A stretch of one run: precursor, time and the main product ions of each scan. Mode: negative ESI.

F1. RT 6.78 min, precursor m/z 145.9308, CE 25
51.905 : 56; 62.051 : 59; 83.050 : 100; 97.932 : 63; 99.926 : 77; 101.061 : 92; 101.993 : 59

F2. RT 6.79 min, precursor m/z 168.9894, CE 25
78.014 : 4; 94.881 : 4; 102.004 : 4; 168.989 : 100

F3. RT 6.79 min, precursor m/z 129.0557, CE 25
57.489 : 27; 73.082 : 28; 74.491 : 24; 75.592 : 28; 123.484 : 30; 129.055 : 100

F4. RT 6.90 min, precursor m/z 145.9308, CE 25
56.975 : 54; 63.073 : 47; 65.894 : 51; 83.050 : 100

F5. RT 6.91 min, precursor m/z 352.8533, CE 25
102.949 : 3; 146.939 : 4; 202.044 : 5; 202.079 : 100; 202.101 : 9; 202.107 : 6; 218.869 : 3

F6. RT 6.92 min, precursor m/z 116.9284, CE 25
60.089 : 1; 73.029 : 20; 74.033 : 2; 99.008 : 2; 99.925 : 50; 100.926 : 11; 116.928 : 100

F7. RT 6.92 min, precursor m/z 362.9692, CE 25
118.992 : 5; 168.989 : 18; 202.044 : 5; 202.050 : 6; 202.079 : 100; 202.101 : 10; 202.108 : 5; 202.889 : 2; 318.980 : 13

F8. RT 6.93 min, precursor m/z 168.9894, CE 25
63.010 : 4; 66.982 : 3; 70.923 : 3; 73.965 : 4; 139.184 : 4; 150.939 : 8; 151.193 : 4; 168.989 : 100

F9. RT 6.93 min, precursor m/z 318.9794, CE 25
118.992 : 19; 168.989 : 45; 202.079 : 100; 202.101 : 11; 202.107 : 5; 202.120 : 2; 318.980 : 29

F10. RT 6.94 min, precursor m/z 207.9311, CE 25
87.925 : 2; 101.941 : 6; 117.936 : 2; 145.931 : 4; 150.934 : 2; 150.940 : 2; 202.032 : 4; 202.044 : 5; 202.050 : 8; 202.079 : 100; 202.101 : 9; 202.107 : 4; 202.120 : 2; 202.889 : 2

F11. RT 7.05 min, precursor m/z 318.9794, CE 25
118.992 : 17; 168.989 : 45; 202.044 : 5; 202.079 : 100; 202.101 : 10; 202.107 : 4; 202.120 : 2; 318.980 : 32

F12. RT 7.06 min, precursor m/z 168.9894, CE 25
69.089 : 4; 75.028 : 4; 158.157 : 4; 168.989 : 100

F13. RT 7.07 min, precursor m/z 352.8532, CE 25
102.949 : 3; 146.938 : 6; 174.879 : 3; 190.929 : 3; 202.079 : 100; 202.101 : 8; 202.107 : 4; 202.113 : 3; 202.888 : 3

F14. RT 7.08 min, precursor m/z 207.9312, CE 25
101.941 : 6; 117.936 : 2; 145.931 : 4; 202.043 : 5; 202.079 : 100; 202.101 : 9; 202.108 : 4; 202.113 : 2; 202.886 : 2

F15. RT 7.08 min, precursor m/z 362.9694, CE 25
118.992 : 5; 168.989 : 15; 202.032 : 3; 202.050 : 6; 202.079 : 100; 202.101 : 10; 202.108 : 5; 318.980 : 13

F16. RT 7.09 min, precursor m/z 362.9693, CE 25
118.992 : 5; 168.989 : 13; 202.079 : 100; 202.101 : 10; 202.107 : 4; 202.888 : 3; 318.980 : 11

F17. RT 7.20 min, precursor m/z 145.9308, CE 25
54.893 : 30; 55.009 : 36; 59.014 : 36; 83.050 : 100; 87.008 : 30; 101.061 : 99; 103.950 : 38; 135.924 : 34

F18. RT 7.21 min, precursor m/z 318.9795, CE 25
118.992 : 13; 168.989 : 41; 202.050 : 8; 202.079 : 100; 202.101 : 11; 202.107 : 4; 202.114 : 4; 318.980 : 26

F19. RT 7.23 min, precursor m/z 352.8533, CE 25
102.948 : 4; 118.943 : 2; 146.938 : 6; 174.879 : 3; 202.044 : 4; 202.050 : 6; 202.079 : 100; 202.101 : 10; 202.107 : 4; 202.887 : 4

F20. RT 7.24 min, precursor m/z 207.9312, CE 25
101.941 : 6; 117.936 : 2; 145.931 : 3; 202.079 : 100; 202.101 : 10; 202.114 : 3

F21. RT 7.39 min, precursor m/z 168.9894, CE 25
107.969 : 5; 118.978 : 4; 137.125 : 4; 168.989 : 100

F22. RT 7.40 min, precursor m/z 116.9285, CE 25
59.013 : 1; 73.029 : 19; 99.008 : 2; 99.925 : 50; 116.928 : 100

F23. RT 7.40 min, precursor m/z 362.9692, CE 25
118.992 : 7; 168.989 : 16; 202.079 : 100; 202.101 : 9; 202.107 : 5; 318.980 : 9

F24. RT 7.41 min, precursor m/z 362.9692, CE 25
118.992 : 2; 150.938 : 2; 168.989 : 9; 201.071 : 2; 202.044 : 7; 202.079 : 100; 202.101 : 9; 202.108 : 6; 318.980 : 9

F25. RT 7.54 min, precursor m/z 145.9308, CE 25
54.273 : 54; 60.294 : 59; 63.560 : 56; 64.221 : 64; 71.634 : 61; 79.454 : 53; 82.735 : 61; 83.050 : 96; 88.189 : 54; 101.061 : 100; 107.923 : 69

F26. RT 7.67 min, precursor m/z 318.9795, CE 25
118.992 : 19; 168.989 : 42; 202.032 : 3; 202.050 : 6; 202.079 : 100; 202.101 : 9; 202.108 : 5; 202.887 : 3; 318.980 : 30

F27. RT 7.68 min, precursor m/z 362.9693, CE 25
118.992 : 4; 168.989 : 15; 202.038 : 3; 202.079 : 100; 202.101 : 10; 202.108 : 5; 202.113 : 3; 202.889 : 2; 318.980 : 12

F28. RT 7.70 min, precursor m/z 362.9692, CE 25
118.992 : 3; 168.989 : 10; 202.079 : 100; 202.101 : 11; 202.107 : 5; 318.980 : 5

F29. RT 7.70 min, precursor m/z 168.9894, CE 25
62.921 : 4; 77.937 : 4; 79.891 : 3; 168.989 : 100

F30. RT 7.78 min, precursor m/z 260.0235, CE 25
119.050 : 3; 180.066 : 8; 199.007 : 5; 202.044 : 5; 202.079 : 100; 202.101 : 11; 202.107 : 4; 260.024 : 12

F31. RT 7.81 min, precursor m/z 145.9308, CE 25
59.013 : 66; 84.928 : 53; 102.948 : 100; 140.989 : 59

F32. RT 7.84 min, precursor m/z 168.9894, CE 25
52.963 : 5; 59.915 : 5; 64.885 : 5; 82.887 : 5; 138.872 : 4; 142.184 : 5; 168.989 : 100

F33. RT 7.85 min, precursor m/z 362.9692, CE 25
118.992 : 5; 168.989 : 14; 202.050 : 10; 202.079 : 100; 202.101 : 8; 202.114 : 3; 202.887 : 2; 318.980 : 12

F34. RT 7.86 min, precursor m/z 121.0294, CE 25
58.859 : 6; 65.398 : 6; 65.726 : 6; 74.387 : 6; 81.198 : 6; 81.358 : 5; 82.522 : 6; 88.637 : 5; 89.973 : 6; 94.538 : 6; 121.029 : 100

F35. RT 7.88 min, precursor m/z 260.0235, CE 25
119.050 : 3; 180.067 : 9; 199.007 : 4; 202.044 : 6; 202.079 : 100; 202.101 : 11; 202.107 : 5; 202.119 : 3; 202.888 : 3; 260.024 : 15

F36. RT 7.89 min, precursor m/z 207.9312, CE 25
101.941 : 4; 145.931 : 3; 150.935 : 3; 150.942 : 2; 202.044 : 5; 202.079 : 100; 202.101 : 11; 202.107 : 4; 202.889 : 3

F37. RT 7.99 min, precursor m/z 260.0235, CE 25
79.957 : 2; 119.050 : 4; 180.067 : 11; 199.007 : 6; 202.044 : 4; 202.050 : 7; 202.079 : 100; 202.101 : 11; 202.107 : 3; 202.119 : 3; 202.887 : 3; 260.024 : 17

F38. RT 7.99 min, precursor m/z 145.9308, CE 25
53.347 : 77; 56.236 : 69; 56.348 : 69; 59.014 : 100; 62.858 : 81; 109.355 : 70; 111.727 : 84; 124.614 : 74; 128.194 : 69; 142.397 : 93

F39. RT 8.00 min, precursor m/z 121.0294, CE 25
56.607 : 5; 59.962 : 5; 62.564 : 5; 77.202 : 4; 87.009 : 5; 111.684 : 5; 115.325 : 5; 121.029 : 100

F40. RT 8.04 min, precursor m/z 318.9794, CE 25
118.992 : 15; 168.989 : 42; 202.079 : 100; 202.101 : 9; 202.107 : 5; 202.114 : 4; 318.980 : 32

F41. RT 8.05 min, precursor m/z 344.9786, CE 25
202.050 : 9; 202.079 : 100; 202.101 : 11; 202.114 : 3

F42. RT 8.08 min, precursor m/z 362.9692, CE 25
118.992 : 4; 168.989 : 9; 202.045 : 2; 202.050 : 9; 202.079 : 100; 202.101 : 10; 318.980 : 9

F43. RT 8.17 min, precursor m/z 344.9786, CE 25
150.936 : 2; 202.050 : 11; 202.079 : 100; 202.101 : 10; 202.114 : 4; 202.888 : 5

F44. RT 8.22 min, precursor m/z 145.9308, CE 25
72.957 : 35; 83.050 : 100; 101.061 : 51; 103.663 : 38; 107.836 : 38; 122.512 : 35; 139.733 : 37

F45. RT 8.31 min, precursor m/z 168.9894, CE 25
65.896 : 4; 156.806 : 5; 164.048 : 4; 168.989 : 100

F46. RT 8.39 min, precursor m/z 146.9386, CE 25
64.983 : 16; 71.050 : 100; 75.042 : 15

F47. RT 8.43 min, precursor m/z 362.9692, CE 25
118.992 : 3; 168.989 : 10; 202.079 : 100; 202.101 : 11; 202.107 : 4; 202.887 : 3; 318.980 : 12

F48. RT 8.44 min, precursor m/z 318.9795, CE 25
118.992 : 16; 168.989 : 41; 202.079 : 100; 202.101 : 11; 202.108 : 6; 318.980 : 37

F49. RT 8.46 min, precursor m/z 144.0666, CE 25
61.534 : 50; 67.159 : 48; 70.025 : 44; 82.378 : 44; 120.568 : 56; 144.067 : 100

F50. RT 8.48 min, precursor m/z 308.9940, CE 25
101.941 : 2; 145.931 : 2; 150.940 : 2; 202.050 : 7; 202.079 : 100; 202.101 : 10; 202.107 : 5; 202.888 : 3; 220.007 : 3

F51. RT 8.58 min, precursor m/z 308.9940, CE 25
145.931 : 2; 202.043 : 6; 202.079 : 100; 202.101 : 10; 202.108 : 5; 220.006 : 3

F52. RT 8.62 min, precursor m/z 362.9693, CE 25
118.992 : 4; 168.989 : 12; 202.079 : 100; 202.101 : 11; 202.107 : 4; 202.114 : 2; 318.980 : 14

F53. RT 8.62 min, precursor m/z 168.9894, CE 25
51.985 : 4; 60.898 : 4; 87.020 : 4; 122.010 : 4; 168.989 : 100

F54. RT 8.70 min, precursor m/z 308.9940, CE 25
101.941 : 4; 145.931 : 4; 202.079 : 100; 202.101 : 9; 202.108 : 4; 202.887 : 3; 220.006 : 3

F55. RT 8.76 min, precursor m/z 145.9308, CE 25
58.019 : 71; 81.208 : 57; 97.607 : 59; 101.061 : 100; 124.824 : 73

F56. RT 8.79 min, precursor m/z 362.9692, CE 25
118.992 : 5; 168.989 : 12; 202.039 : 3; 202.043 : 3; 202.079 : 100; 202.101 : 10; 202.107 : 4; 318.980 : 14

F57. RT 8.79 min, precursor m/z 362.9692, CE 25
118.992 : 3; 168.989 : 9; 202.079 : 100; 202.101 : 10; 202.107 : 5; 318.980 : 10

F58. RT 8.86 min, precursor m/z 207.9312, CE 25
101.941 : 3; 117.936 : 2; 145.931 : 4; 150.940 : 3; 202.079 : 100; 202.101 : 10; 202.108 : 4; 202.120 : 2; 202.888 : 3

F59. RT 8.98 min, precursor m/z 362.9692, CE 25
118.992 : 3; 150.938 : 2; 168.989 : 10; 202.079 : 100; 202.101 : 10; 202.114 : 4; 318.980 : 8

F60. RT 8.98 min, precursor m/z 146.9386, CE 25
81.105 : 77; 83.916 : 72; 102.948 : 100; 107.109 : 72; 113.124 : 70; 119.006 : 75

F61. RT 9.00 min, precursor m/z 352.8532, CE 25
102.948 : 2; 202.050 : 9; 202.079 : 100; 202.101 : 11; 202.107 : 4; 202.888 : 2

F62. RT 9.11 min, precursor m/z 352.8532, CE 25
102.948 : 3; 146.939 : 3; 174.879 : 2; 202.044 : 6; 202.050 : 8; 202.079 : 100; 202.101 : 12; 202.107 : 4; 202.886 : 3; 218.869 : 2

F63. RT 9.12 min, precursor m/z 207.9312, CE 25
101.941 : 3; 117.936 : 2; 145.931 : 2; 202.043 : 7; 202.079 : 100; 202.101 : 9; 202.107 : 6; 202.120 : 3; 202.888 : 4

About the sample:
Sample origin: Homo sapiens
MS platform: Thermo Fisher Scientific Orbitrap Fusion
Study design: The study asks whether maternal vitamin D status relates to neuroactive metabolites in breast milk and in the stool of breastfed infants. Three mother-infant dyads with sufficient and three with deficient maternal serum vitamin D were compared by untargeted LC-MS/MS of milk and stool.
Run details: extract: methanol; clinical group: maternal vitamin D sufficient (25-D >45 ng/mL); material: infant stool; chromatography: Reversed phase; Phenomenex Luna C18 (100 mm x 1 mm, 3-micron, 100 angstrom Pore); vitamin d status: High
Study: Maternal Vitamin D Status Influences Neuroactive Metabolites in Breast Milk and Shapes the Infant Gut Metabolome
